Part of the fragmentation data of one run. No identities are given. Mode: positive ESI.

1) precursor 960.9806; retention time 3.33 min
101.0580(33.9) 126.0559(37.9) 185.0885(38.5) 203.1041(100.0) 204.0903(50.6) 345.0886(32.8) 375.0520(35.1) 507.4987(49.4) 518.5153(33.3) 640.7562(37.9) 739.9393(35.6) 927.0489(36.8) 959.3686(45.4) 959.4521(32.8).

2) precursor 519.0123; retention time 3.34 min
372.8890(34.2) 373.9120(32.9) 391.3198(30.0) 395.4879(30.8) 403.8913(28.3) 424.9736(28.3) 434.5078(28.3) 451.4986(100.0) 481.0204(33.8) 498.4952(64.6) 498.9993(49.4) 507.4982(41.4) 507.5227(59.1) 508.0100(35.0).

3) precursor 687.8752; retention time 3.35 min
187.1111(16.0) 201.0917(16.7) 477.2696(20.8) 535.2573(17.7) 541.7737(17.5) 550.2280(16.7) 559.3406(15.2) 579.1785(19.8) 580.7505(21.3) 630.7504(19.8) 639.8297(17.2) 662.8321(18.5) 663.7752(15.2) 687.8678(100.0).

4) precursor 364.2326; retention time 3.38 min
110.0694(55.8) 129.1056(67.8) 130.0730(45.7) 159.0935(43.3) 173.1302(64.9) 199.1853(100.0) 225.1373(42.8) 254.7244(40.4) 256.1430(94.7) 257.1522(38.0) 259.1086(42.3) 276.1358(57.7) 284.1431(60.1) 305.1544(38.5).

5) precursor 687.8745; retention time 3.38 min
129.0633(46.8) 166.0893(39.0) 201.1340(44.8) 244.1327(41.6) 258.1376(40.3) 345.1404(40.9) 428.8389(48.0) 528.2129(52.6) 576.8484(43.5) 614.1421(54.5) 634.8707(40.3) 636.6571(45.5) 680.1650(55.9) 687.8828(100.0).

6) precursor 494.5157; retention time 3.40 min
136.0760(100.0) 137.0872(26.0) 157.1014(14.3) 166.0893(13.7) 263.1467(24.4) 325.1872(13.7) 366.6549(14.9) 413.1995(14.7) 418.4794(14.1) 428.8196(15.9) 432.2623(17.1) 454.1649(16.1) 471.7033(14.1) 474.1746(13.7).

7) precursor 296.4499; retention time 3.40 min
107.0536(59.0) 119.0678(52.0) 120.0830(100.0) 122.0835(52.0) 136.0738(99.2) 136.9373(55.9) 183.9234(59.9) 185.9044(54.3) 207.0619(53.6) 214.9198(65.3) 229.9355(59.9) 232.9315(56.7) 241.0631(90.5) 278.9008(56.7).

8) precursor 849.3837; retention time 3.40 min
215.1348(36.6) 226.0919(35.6) 228.0923(34.5) 258.1057(45.0) 292.1318(48.2) 309.1679(37.2) 322.1653(34.5) 420.1913(94.2) 456.5432(40.3) 542.2493(47.1) 583.2595(100.0) 584.2618(44.5) 808.0087(57.1) 832.9299(45.0).

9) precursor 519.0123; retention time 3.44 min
129.0679(24.2) 307.1520(28.5) 404.7437(24.6) 442.4992(27.8) 451.4967(25.3) 454.4322(28.1) 460.1862(24.6) 480.4839(24.6) 498.1051(24.2) 498.4985(100.0) 498.5938(24.2) 507.4804(43.8) 507.4875(40.9) 507.5110(35.9).

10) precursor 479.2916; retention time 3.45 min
101.0760(36.6) 120.0811(100.0) 151.0885(30.8) 175.0428(29.9) 187.1193(30.8) 191.1206(30.3) 211.1832(33.5) 233.1698(92.9) 314.1534(28.6) 324.9145(34.8) 355.2103(29.5) 359.6603(28.6) 370.1769(29.0) 420.3257(36.6).

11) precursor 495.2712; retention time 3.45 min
120.0810(39.0) 166.0887(53.3) 173.1278(52.1) 199.0714(66.7) 217.0860(34.6) 266.1490(31.1) 279.1717(100.0) 294.1521(27.9) 312.1609(46.0) 354.1122(23.5) 403.4874(22.5) 410.8928(22.9) 414.2115(22.5) 420.9152(23.5).

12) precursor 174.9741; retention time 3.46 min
106.9638(28.9) 116.9350(27.5) 122.9531(54.6) 124.9767(29.3) 133.9804(33.0) 138.9378(26.6) 138.9537(100.0) 140.9592(30.3) 148.9532(23.4) 152.9528(25.7) 156.9630(43.1) 158.9693(39.0) 166.9625(26.6) 174.9737(67.9).

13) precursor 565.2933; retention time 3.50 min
130.0487(38.5) 219.1541(40.1) 279.1371(37.0) 360.6964(35.4) 370.8900(100.0) 388.8981(45.3) 406.7842(48.4) 412.6737(39.1) 442.2249(90.6) 442.7274(89.1) 443.7186(57.3) 474.1833(36.5) 498.9983(38.0) 555.3157(45.3).

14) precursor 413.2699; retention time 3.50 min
197.1600(30.6) 260.0726(35.4) 292.9036(51.2) 307.1451(31.6) 314.8600(31.1) 318.8766(33.0) 325.0960(36.4) 333.2287(32.5) 334.3668(31.6) 334.8737(37.8) 350.8768(72.7) 352.8731(83.7) 370.8926(100.0) 388.8945(32.1).

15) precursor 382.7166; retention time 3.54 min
106.0525(5.5) 120.0836(11.7) 127.0881(9.9) 142.0872(12.9) 183.1513(6.9) 187.1095(100.0) 188.1131(11.5) 198.1225(5.5) 209.0947(7.5) 211.1484(11.2) 305.1706(4.7) 310.2127(9.9) 316.1936(5.8) 350.2089(5.8).

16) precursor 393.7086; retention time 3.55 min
187.1116(94.9) 242.1435(63.8) 267.1671(64.2) 276.1790(52.7) 285.1802(55.9) 321.7974(45.7) 324.1778(44.1) 324.6809(100.0) 325.1827(68.9) 326.6867(33.5) 328.1620(39.8) 333.6871(61.0) 383.1967(39.0) 391.6959(33.9).

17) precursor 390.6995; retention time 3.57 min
128.1092(27.6) 149.0250(100.0) 235.1397(28.5) 293.6802(28.5) 298.6733(27.6) 315.1722(30.5) 318.1804(31.3) 324.1791(56.9) 324.6895(49.6) 333.1841(54.5) 338.1739(42.3) 347.1756(74.4) 373.6880(28.1) 390.6989(84.1).

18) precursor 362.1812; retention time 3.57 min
120.0803(70.8) 143.1188(100.0) 199.0985(34.2) 241.2339(37.1) 274.9006(65.8) 298.9144(34.2) 299.9055(65.8) 302.8971(50.5) 303.1402(35.6) 312.8848(47.0) 315.8559(38.1) 318.8517(33.7) 322.1478(48.5) 338.9168(43.6).

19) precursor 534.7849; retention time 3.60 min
116.0735(72.4) 120.0819(100.0) 143.1207(48.8) 200.1530(37.9) 245.1278(40.4) 332.1905(35.5) 340.1626(65.0) 342.1815(37.4) 376.1959(83.3) 376.6935(84.2) 404.2033(34.5) 431.8568(35.0) 441.2358(35.0) 466.1740(36.9).

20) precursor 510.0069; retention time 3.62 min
127.0881(100.0) 163.0614(60.0) 165.0803(68.2) 363.1384(59.1) 364.4252(67.3) 374.3508(79.1) 388.9012(80.9) 393.3184(61.8) 394.1516(63.6) 426.2094(75.4) 440.0845(60.9) 464.7142(71.8) 498.5094(73.6) 501.7762(69.1).

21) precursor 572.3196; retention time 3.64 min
116.0707(100.0) 227.1045(60.2) 268.1708(58.8) 305.1737(91.7) 353.7031(45.8) 387.2516(58.8) 388.2426(74.6) 392.7305(35.6) 402.2302(48.6) 402.7319(57.4) 415.2380(94.4) 438.2345(48.1) 439.2458(49.5) 504.3083(37.0).

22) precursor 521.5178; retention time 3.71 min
120.0830(46.9) 245.1911(21.1) 291.1168(25.8) 291.1881(21.4) 349.0744(23.5) 433.4839(29.9) 442.4917(38.1) 451.4986(29.6) 480.4882(33.7) 498.5070(52.8) 498.9965(50.4) 505.8636(22.9) 507.5043(100.0) 508.0035(42.2).

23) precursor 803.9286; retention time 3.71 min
219.1507(25.4) 226.1168(29.6) 229.1624(40.0) 244.1265(24.6) 279.1391(100.0) 366.1292(23.8) 392.2416(26.1) 413.2749(34.2) 504.2355(22.7) 540.2416(25.4) 583.3000(38.1) 612.8345(23.1) 691.3386(25.0) 691.9405(24.2).

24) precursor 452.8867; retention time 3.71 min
127.0883(53.5) 171.1206(41.4) 253.7904(100.0) 259.7870(47.1) 267.8031(46.5) 342.2662(46.5) 370.8819(43.3) 372.8621(41.4) 377.1902(42.7) 380.1931(47.8) 401.6985(43.3) 404.8438(42.0) 413.2657(42.0) 431.8445(41.4).

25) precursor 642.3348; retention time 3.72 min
205.1248(60.8) 302.1538(80.8) 323.1913(54.2) 326.1443(90.0) 373.2338(65.8) 376.1882(71.7) 377.1980(53.3) 395.7376(56.7) 401.2201(84.2) 467.8126(53.3) 501.4553(53.3) 571.2932(63.3) 607.0753(59.2) 642.3335(100.0).

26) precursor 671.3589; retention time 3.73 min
263.1424(100.0) 264.1438(21.6) 265.1380(10.7) 333.1379(10.9) 458.2565(18.5) 459.2629(15.2) 472.2308(11.7) 480.2335(12.0) 503.2753(10.6) 508.9479(12.5) 585.3135(11.0) 593.0303(13.0) 616.0275(12.3) 671.3578(23.8).

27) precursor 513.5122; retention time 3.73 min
188.1116(61.0) 230.1196(55.3) 268.1647(58.5) 304.6806(83.7) 313.1383(52.8) 364.1669(63.4) 388.8941(59.3) 415.8251(59.3) 426.8547(53.7) 445.7395(55.3) 448.2267(100.0) 460.4936(58.5) 476.7385(69.1) 482.8991(54.5).

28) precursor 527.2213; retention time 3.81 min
120.0834(64.5) 201.1284(76.6) 229.1244(78.5) 351.7058(86.9) 352.2384(68.2) 398.4582(66.3) 453.6838(100.0) 454.1878(64.5) 466.4920(63.5) 497.7809(86.9) 518.2014(65.4) 518.7036(88.8) 524.8610(77.6) 527.2198(96.2).

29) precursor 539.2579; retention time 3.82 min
169.0184(21.1) 231.1138(31.3) 250.1312(25.1) 263.1421(100.0) 352.1301(19.9) 386.4754(41.0) 402.1454(21.7) 410.2172(24.8) 424.4933(20.2) 433.8153(20.8) 442.4909(19.7) 452.1230(20.2) 462.2848(20.2) 498.4996(49.3).

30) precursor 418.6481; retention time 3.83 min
120.0813(100.0) 249.0800(63.8) 298.6730(62.1) 302.8991(54.3) 307.7906(62.9) 311.9174(56.9) 320.9041(70.7) 336.0940(55.2) 340.9273(63.8) 347.2919(62.9) 347.8633(55.2) 360.3676(56.9) 388.8670(58.6) 416.1905(56.1).

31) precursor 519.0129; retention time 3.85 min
173.1297(34.9) 201.1340(31.2) 243.1324(34.4) 380.1723(33.5) 408.3471(37.2) 424.4781(60.9) 433.4879(32.1) 434.1677(33.5) 442.3545(34.4) 442.4872(57.2) 451.5056(66.5) 498.4730(32.1) 498.5049(44.2) 507.5096(100.0).

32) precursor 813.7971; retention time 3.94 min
116.0726(51.0) 159.0883(44.1) 185.0966(42.7) 229.1597(100.0) 234.1007(38.5) 279.1404(39.2) 347.6554(37.1) 401.2599(46.9) 619.2920(37.8) 674.6744(44.8) 681.3177(40.6) 687.6857(37.1) 715.3687(67.1) 756.9974(42.0).

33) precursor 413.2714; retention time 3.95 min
147.1201(33.2) 189.0239(50.0) 271.1026(34.8) 298.9000(72.3) 301.8664(34.2) 324.3659(34.8) 332.8711(36.4) 335.8560(33.2) 338.8579(38.0) 352.8786(81.0) 368.8902(100.0) 370.8876(83.2) 371.8812(32.6) 376.8695(41.3).

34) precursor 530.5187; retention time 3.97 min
129.1018(51.6) 136.0723(58.4) 196.1162(45.4) 294.1707(46.9) 300.1744(43.8) 361.0593(49.2) 414.0171(44.6) 480.2045(46.1) 482.8597(66.9) 494.7971(44.6) 497.3104(57.7) 498.5002(66.2) 507.4719(56.9) 518.2661(100.0).

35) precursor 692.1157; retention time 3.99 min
173.0924(100.0) 186.1731(36.5) 201.0903(47.0) 215.1501(34.5) 359.6954(35.5) 424.2805(36.0) 452.2245(52.5) 479.9080(34.5) 494.7528(38.0) 501.3038(35.5) 508.7629(60.0) 558.8278(44.0) 570.3400(37.5) 611.2934(40.0).

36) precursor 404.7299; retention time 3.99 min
106.0504(100.0) 120.0811(55.0) 126.0607(29.4) 130.0737(25.6) 173.1285(50.4) 279.8924(30.2) 294.1570(37.0) 311.8823(27.1) 312.1527(74.8) 312.3851(27.9) 330.1743(49.6) 335.1788(29.8) 348.1974(31.3) 390.2104(48.5).

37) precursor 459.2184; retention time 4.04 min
120.0811(100.0) 129.0611(30.5) 136.0746(31.0) 166.0933(30.5) 178.1158(31.0) 207.1198(37.4) 248.1355(31.0) 255.1248(34.8) 295.8524(32.1) 316.1142(31.0) 318.8873(35.8) 336.9081(35.3) 370.8855(66.8) 450.1489(31.5).

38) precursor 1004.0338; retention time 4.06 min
111.0466(27.9) 309.1574(30.8) 354.1871(32.2) 366.1452(31.2) 609.8145(25.5) 614.3147(25.0) 733.6729(26.9) 745.6943(28.9) 780.1864(26.4) 850.1166(26.0) 854.7943(25.5) 899.6771(26.0) 920.6128(28.4) 944.0038(100.0).

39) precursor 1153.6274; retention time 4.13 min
167.1194(34.2) 231.0958(34.2) 264.1711(32.9) 279.1404(100.0) 473.2607(38.8) 544.2781(34.2) 885.5142(38.8) 886.4738(36.2) 936.5381(36.8) 943.9735(31.6) 999.8357(34.9) 1088.5177(33.5) 1101.0554(38.2) 1117.9261(37.5).

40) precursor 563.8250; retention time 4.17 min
157.1339(54.9) 159.0783(66.2) 185.0939(48.1) 303.1779(60.9) 351.7045(46.6) 370.8854(100.0) 397.2490(81.2) 399.3684(56.4) 464.0966(64.6) 465.8303(47.4) 483.2665(46.6) 495.5234(47.4) 507.5023(71.4) 508.0145(57.9).

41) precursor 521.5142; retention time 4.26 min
117.0977(41.8) 227.1015(40.6) 348.9814(50.0) 390.8712(37.6) 395.4801(77.6) 426.4026(38.8) 433.4796(42.4) 445.0836(39.4) 451.4953(69.4) 490.8033(40.0) 497.8964(43.5) 498.4974(100.0) 507.5036(75.9) 519.7305(47.1).

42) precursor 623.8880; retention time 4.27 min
185.0966(5.8) 187.1467(20.1) 201.1244(5.0) 215.1415(6.8) 357.2086(4.5) 430.7905(5.0) 468.2862(4.5) 479.8165(4.6) 487.8493(4.4) 510.0081(5.3) 512.2893(5.6) 536.8101(4.5) 565.2633(4.8) 622.0394(100.0).

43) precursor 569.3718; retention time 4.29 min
201.1234(28.4) 229.1228(44.8) 229.1573(100.0) 230.1583(46.9) 295.1716(20.7) 342.2060(23.8) 387.8630(22.8) 390.2458(21.6) 435.8613(21.6) 440.3235(29.3) 440.5063(22.2) 455.3043(20.7) 504.3161(20.4) 507.5033(21.6).

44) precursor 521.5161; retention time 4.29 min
377.1361(30.2) 387.8552(30.2) 395.4880(34.4) 406.8163(29.8) 433.9853(34.4) 437.8038(30.7) 442.4976(100.0) 443.0831(35.4) 451.5036(59.1) 464.3153(33.5) 494.2572(31.6) 498.4938(63.2) 499.1406(33.5) 508.0040(32.1).

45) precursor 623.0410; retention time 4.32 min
227.1345(21.0) 304.6702(23.0) 413.1712(21.6) 420.8277(23.7) 424.8382(21.3) 434.9103(22.7) 440.2057(23.0) 445.0207(21.3) 455.9906(21.3) 493.4346(25.4) 525.7824(21.6) 540.0178(62.9) 558.0246(21.3) 623.0398(100.0).

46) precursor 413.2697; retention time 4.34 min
128.9887(41.7) 260.9142(42.3) 272.9145(46.1) 311.9350(42.3) 313.2369(41.7) 318.8553(42.9) 320.8556(38.5) 334.8662(76.3) 352.8812(100.0) 354.8729(47.4) 369.8913(43.6) 370.8924(62.2) 372.8929(48.1) 386.8944(42.9).

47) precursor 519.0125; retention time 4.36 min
318.1378(44.8) 391.3434(44.1) 392.8291(44.8) 395.4788(53.9) 410.4209(46.9) 424.4744(81.1) 432.4857(49.7) 442.5156(65.0) 463.8480(45.5) 480.4968(94.4) 498.5058(100.0) 500.7871(46.1) 507.5391(51.0) 516.4991(51.0).

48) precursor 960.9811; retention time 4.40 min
120.0828(100.0) 204.0888(54.0) 267.1456(33.0) 293.1680(37.5) 297.6970(43.2) 301.1165(38.6) 385.1516(33.0) 426.6615(39.8) 489.2569(36.9) 528.8077(35.8) 593.8206(35.8) 596.7972(35.8) 621.3342(33.0) 650.2064(44.9).

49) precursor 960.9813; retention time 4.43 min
120.0850(100.0) 136.0750(44.8) 159.0732(53.6) 159.0944(56.8) 336.9117(56.8) 343.1394(49.6) 353.1616(52.8) 366.1597(43.2) 647.2968(46.4) 712.2104(44.8) 743.2236(59.2) 766.6542(47.2) 778.6585(44.8) 790.4259(52.0).

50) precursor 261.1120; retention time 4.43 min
101.9482(39.8) 142.9865(27.8) 152.9577(44.0) 178.9282(28.6) 198.9283(27.8) 199.9186(27.8) 200.9298(100.0) 212.9191(28.2) 212.9482(27.4) 218.9371(85.1) 219.9332(30.3) 233.9393(27.8) 236.9494(97.5) 254.9595(45.2).

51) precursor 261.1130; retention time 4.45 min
97.9610(19.7) 124.9745(19.4) 133.9817(20.3) 157.9857(18.8) 180.9182(20.3) 193.9567(21.2) 200.9270(100.0) 218.9422(33.2) 219.9411(28.6) 228.9317(20.9) 232.9622(19.7) 236.9511(47.4) 237.9643(48.3) 254.9595(44.6).

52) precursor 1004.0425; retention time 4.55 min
112.0745(35.7) 138.0504(30.2) 204.0837(38.5) 244.1327(30.2) 456.8069(31.3) 576.2559(31.8) 628.7527(38.0) 834.1998(34.6) 856.9893(30.2) 859.2746(30.2) 876.0403(34.1) 938.9332(37.4) 943.9930(100.0) 944.9969(36.9).

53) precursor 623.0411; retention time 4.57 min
129.1018(17.7) 311.9631(18.1) 341.1478(18.4) 350.9025(19.4) 371.1847(19.7) 415.8941(21.4) 447.8633(17.1) 456.0053(23.1) 480.2176(19.1) 540.0092(55.8) 545.7045(23.1) 559.0207(18.4) 620.9523(18.4) 623.0376(100.0).

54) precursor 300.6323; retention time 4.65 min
182.0336(51.3) 194.0842(59.0) 218.9405(68.4) 224.8995(53.9) 226.1368(77.8) 227.1255(59.8) 231.9346(59.8) 242.9184(59.8) 248.9407(61.5) 253.1388(100.0) 259.9185(59.0) 262.1517(53.0) 270.9257(50.4) 288.8969(93.2).

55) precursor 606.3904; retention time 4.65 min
120.0814(100.0) 134.9972(36.7) 173.1311(74.1) 201.1266(35.4) 269.1891(41.8) 335.1351(40.5) 348.2077(40.5) 358.8279(50.6) 374.2392(34.8) 416.9013(36.1) 456.8126(35.4) 510.8309(33.5) 520.8291(41.1) 554.3439(54.4).

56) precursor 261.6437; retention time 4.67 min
134.9417(50.2) 142.9856(35.8) 151.9901(30.7) 200.9267(34.9) 202.9360(36.3) 206.9159(35.4) 212.9220(32.1) 218.9382(54.4) 219.9389(43.7) 230.9299(28.8) 231.9588(32.6) 236.9472(100.0) 254.9632(68.8) 255.9488(28.8).

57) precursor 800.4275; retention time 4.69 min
136.0769(26.2) 229.1609(100.0) 263.1457(32.9) 414.2844(46.2) 486.2286(25.8) 629.7212(30.7) 633.1418(36.5) 650.8155(24.4) 675.7087(28.0) 677.3458(29.3) 684.7350(39.6) 688.7351(25.8) 704.2025(29.3) 725.6629(23.6).

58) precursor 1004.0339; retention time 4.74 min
120.0820(49.2) 136.0765(45.9) 138.0564(50.0) 207.1106(36.9) 356.2388(38.5) 542.3530(37.7) 773.1482(44.3) 799.1055(45.1) 819.4812(41.8) 829.2924(45.9) 837.1396(41.0) 928.3765(58.2) 944.0102(100.0) 945.0028(70.5).

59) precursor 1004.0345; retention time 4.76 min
144.0609(20.9) 144.1278(22.1) 186.0754(27.3) 200.0995(20.6) 204.0830(18.6) 476.2441(18.6) 756.7948(18.6) 761.7522(23.7) 764.7653(20.9) 792.1670(29.2) 844.1331(22.5) 895.1223(19.0) 944.0055(100.0) 945.0031(30.0).

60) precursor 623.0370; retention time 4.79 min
225.9423(40.1) 373.9698(46.3) 387.8591(45.6) 403.0319(48.3) 405.3485(46.9) 427.3483(40.8) 457.9901(41.5) 464.8257(43.5) 478.0056(44.2) 495.4614(48.3) 538.1758(40.1) 540.0107(97.9) 620.4069(39.5) 623.0363(100.0).

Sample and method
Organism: Homo sapiens
Mass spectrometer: maXis
Study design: Longitudinal sputum samples from cystic fibrosis patients were profiled by untargeted LC-MS/MS to see how the sputum metabolome changes through pulmonary exacerbation, treatment and stable periods. The design also examines patient-to-patient variation, including one patient followed over several exacerbations.
Material: sputum
Method: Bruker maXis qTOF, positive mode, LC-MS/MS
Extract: ethyl acetate then methanol
Clinical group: cystic fibrosis
Data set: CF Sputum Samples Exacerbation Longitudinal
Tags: cystic fibrosis, sputum
